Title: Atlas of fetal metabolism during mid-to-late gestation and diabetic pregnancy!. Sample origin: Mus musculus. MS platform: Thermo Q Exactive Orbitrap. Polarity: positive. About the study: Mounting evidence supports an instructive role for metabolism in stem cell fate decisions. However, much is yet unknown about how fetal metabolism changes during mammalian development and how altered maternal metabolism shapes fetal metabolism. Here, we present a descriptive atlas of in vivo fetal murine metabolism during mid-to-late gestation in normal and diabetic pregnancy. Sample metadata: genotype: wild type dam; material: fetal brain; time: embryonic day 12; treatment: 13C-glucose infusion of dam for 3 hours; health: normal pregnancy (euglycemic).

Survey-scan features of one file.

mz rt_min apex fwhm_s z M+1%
487.2774 6.84 2.4e4 13 - -
346.1051 6.84 2.3e4 19 - -
184.0362 6.84 2.3e4 16 - -
208.0630 6.84 2.0e4 26 - -
171.1370 6.84 2.0e4 16 - -
488.2327 6.84 1.9e4 16 - -
166.0856 6.84 1.7e4 26 - -
252.0471 6.84 1.6e4 16 - -
317.1528 6.84 1.5e4 22 - -
244.1900 6.84 1.4e4 19 - -
452.3195 6.84 1.3e4 19 - -
231.0966 6.89 8.9e4 29 - -
401.2128 6.89 7.9e4 19 - -
360.1482 6.89 7.0e4 16 - -
279.0463 6.89 6.4e4 13 - -
120.0742 6.89 6.4e4 19 - -
212.1109 6.89 5.2e4 32 - -
245.1122 6.89 4.9e4 32 - -
378.0791 6.89 4.3e4 16 - -
194.1014 6.89 3.4e4 13 - -
266.1220 6.89 3.3e4 19 - -
502.2738 6.89 2.2e4 16 - -
523.0455 6.95 1.5e5 22 - -
309.1276 6.95 5.0e4 13 - -
139.0173 6.95 4.9e4 154 - -
164.0661 6.95 4.7e4 45 - -
233.1121 6.95 4.0e4 19 - -
332.0902 6.95 3.5e4 22 - -
198.1228 6.95 2.8e4 13 - -
280.0905 7.00 2.0e5 22 - -
495.1072 7.00 1.9e5 13 - -
398.0314 7.00 1.4e5 34 - -
247.1388 7.00 1.2e5 22 - -
219.1330 7.00 9.9e4 19 - -
383.0847 7.00 9.8e4 22 - -
104.1068 7.00 8.8e4 9 - -
223.0804 7.00 7.5e4 13 - -
252.1431 7.00 6.0e4 135 - -
273.0169 7.00 5.9e4 18 - -
136.0211 7.00 5.1e4 214 - -
385.1524 7.00 5.0e4 16 - -
231.1443 7.05 2.3e5 22 - -
258.1362 7.05 2.1e5 24 - -
343.1517 7.05 1.5e5 18 - -
174.0867 7.05 1.3e5 19 - -
440.0588 7.05 7.6e4 12 - -
282.0977 7.05 4.1e4 22 - -
337.1079 7.05 3.8e4 13 - -
126.0279 7.10 1.9e5 15 - -
98.9834 7.10 1.3e5 21 - -
110.0071 7.10 1.1e5 12 - -
86.0957 7.10 1.0e5 12 - -
876.1034 7.10 1.0e5 12 - -
86.0603 7.10 7.5e4 69 - -
212.0632 7.10 7.0e4 25 - -
768.1168 7.10 6.1e4 15 - -
261.6036 7.15 2.5e5 15 - -
127.0186 7.15 1.9e5 21 - -
515.2105 7.15 1.7e5 15 - -
257.0790 7.15 1.7e5 15 - -
252.0335 7.15 1.4e5 18 - -
90.0448 7.15 1.2e5 15 - -
633.1499 7.15 1.1e5 12 - -
469.1954 7.15 1.1e5 18 - -
508.1368 7.15 1.0e5 15 - -
590.1106 7.20 2.6e5 15 1 34
715.1246 7.20 1.9e5 15 - -
468.1072 7.20 1.6e5 15 - -
340.0822 7.20 7.4e4 12 - -
126.0421 7.25 9.9e4 21 - -
90.0465 7.30 1.7e5 15 - -
405.2074 7.30 1.3e5 21 - -
106.0862 7.30 1.2e5 30 - -
90.0329 7.30 8.4e4 21 - -
144.9816 7.30 8.3e4 294 - -
325.1523 7.30 7.8e4 18 - -
72.0555 7.35 2.3e5 24 - -
87.0787 7.35 2.2e5 24 - -
258.0745 7.35 2.0e5 31 - -
90.0456 7.35 1.5e5 30 - -
272.0899 7.35 1.2e5 22 - -
361.1633 7.35 1.0e5 15 - -
508.1025 7.35 9.0e4 15 - -
73.7895 7.35 8.2e4 15 - -
789.1268 7.40 2.7e5 22 - -
235.0407 7.40 2.7e5 21 - -
278.1447 7.40 2.1e5 18 - -
522.1177 7.40 1.2e5 18 - -
249.1546 7.40 7.0e4 24 - -
123.0552 7.45 2.6e5 27 - -
129.0655 7.45 1.8e5 24 - -
101.0710 7.45 1.6e5 22 - -
669.1293 7.45 1.3e5 21 - -
136.0610 7.45 1.3e5 18 - -
485.0688 7.45 1.1e5 15 - -
130.0652 7.45 8.8e4 12 - -
914.1406 7.45 7.7e4 21 - -
90.0639 7.45 7.7e4 31 - -
172.1154 7.50 7.4e4 15 - -
668.1259 7.50 6.2e4 27 - -
542.0658 7.50 5.3e4 12 - -
282.0979 7.50 4.8e4 12 - -
84.0446 7.56 2.0e5 24 - -
169.0575 7.56 1.7e5 21 - -
296.1149 7.56 1.3e5 39 - -
147.0510 7.56 1.2e5 18 - -
189.1225 7.56 1.1e5 15 - -
149.0226 7.56 1.1e5 18 - -
157.0732 7.56 7.3e4 12 - -
155.0421 7.61 1.3e5 12 - -
220.0805 7.61 1.0e5 18 - -
212.0601 7.61 9.5e4 18 - -
321.1131 7.61 8.5e4 12 - -
146.0918 7.65 2.5e5 18 - -
219.0966 7.65 1.6e5 18 - -
330.1408 7.65 1.5e5 12 - -
331.0677 7.65 1.4e5 12 - -
273.0738 7.65 1.1e5 12 - -
491.1550 7.71 2.6e5 15 - -
98.9831 7.71 1.5e5 12 - -
309.0863 7.71 1.4e5 12 - -
359.1464 7.71 1.2e5 39 - -
175.0707 7.71 1.1e5 36 - -
266.1223 7.71 9.4e4 12 - -
293.0913 7.71 6.0e4 12 - -
112.0867 7.71 5.0e4 18 - -
361.1810 7.75 2.5e5 21 - -
84.0447 7.75 2.4e5 24 - -
353.1070 7.75 2.2e5 33 - -
288.0735 7.75 2.1e5 27 - -
146.1170 7.75 1.5e5 15 - -
629.2498 7.75 1.4e5 18 - -
88.0476 7.75 1.0e5 18 - -
309.1279 7.75 8.6e4 24 - -
86.0513 7.75 4.7e4 21 - -
367.0660 7.80 2.8e5 24 - -
107.0806 7.80 1.8e5 18 - -
104.0825 7.80 1.4e5 18 - -
421.1096 7.80 1.2e5 27 - -
87.0637 7.80 9.1e4 27 - -
367.1067 7.85 1.8e5 18 - -
198.0518 7.85 1.3e5 15 - -
104.0602 7.85 1.0e5 18 - -
104.0420 7.85 9.2e4 21 - -
149.0435 7.85 7.5e4 24 - -
150.0604 7.85 7.4e4 27 - -
104.0617 7.85 7.3e4 18 - -
71.0723 7.85 7.0e4 21 - -
471.1385 7.85 6.7e4 12 - -
149.0571 7.91 2.2e5 21 - -
86.0959 7.91 1.9e5 21 - -
80.9731 7.91 1.3e5 18 - -
339.1064 7.91 1.1e5 27 - -
104.0815 7.91 1.1e5 27 - -
119.0894 7.91 9.1e4 269 - -
103.0583 7.91 8.9e4 27 - -
355.1133 7.91 7.1e4 27 - -
150.0175 7.91 6.3e4 30 - -
148.0117 7.96 2.8e5 21 - -
366.9501 7.96 2.7e5 18 - -
367.1685 7.96 1.6e5 15 - -
91.2860 7.96 1.6e5 15 - -
91.7835 7.96 1.4e5 24 - -
104.1063 7.96 9.4e4 24 - -
156.0411 7.96 9.2e4 30 - -
203.1134 8.01 2.1e5 18 - -
367.3294 8.01 1.4e5 15 - -
378.1219 8.01 1.3e5 21 - -
572.1844 8.01 1.1e5 18 - -
148.1090 8.01 1.1e5 18 - -
377.1492 8.01 7.4e4 18 - -
582.2084 8.06 1.9e5 15 - -
336.1387 8.06 1.2e5 21 - -
175.1075 8.06 9.2e4 15 - -
222.0282 8.11 2.1e5 36 - -
297.5869 8.11 2.1e5 15 - -
137.0543 8.11 2.0e5 12 - -
246.0784 8.11 1.9e5 36 - -
381.1014 8.11 1.6e5 15 - -
359.1668 8.11 1.3e5 15 - -
485.1272 8.11 8.3e4 12 - -
154.0437 8.11 6.5e4 15 - -
316.1604 8.11 5.9e4 15 - -
146.9798 8.11 5.0e4 24 - -
428.1771 8.16 2.9e5 15 1 25
116.0341 8.16 1.3e5 21 - -
351.1082 8.16 8.7e4 12 - -
301.1257 8.16 8.1e4 12 - -
162.0207 8.16 5.6e4 15 - -
159.0758 8.21 2.2e5 25 - -
88.0395 8.21 1.4e5 27 - -
378.0675 8.21 1.1e5 12 - -
402.1528 8.21 1.1e5 18 1 41
198.0362 8.21 8.8e4 12 - -
404.1597 8.21 8.8e4 12 - -
373.1623 8.21 8.3e4 18 - -
156.0972 8.21 6.6e4 22 - -
134.0031 8.21 5.9e4 12 - -
345.1404 8.21 5.4e4 12 - -
110.0712 8.26 2.6e5 25 - -
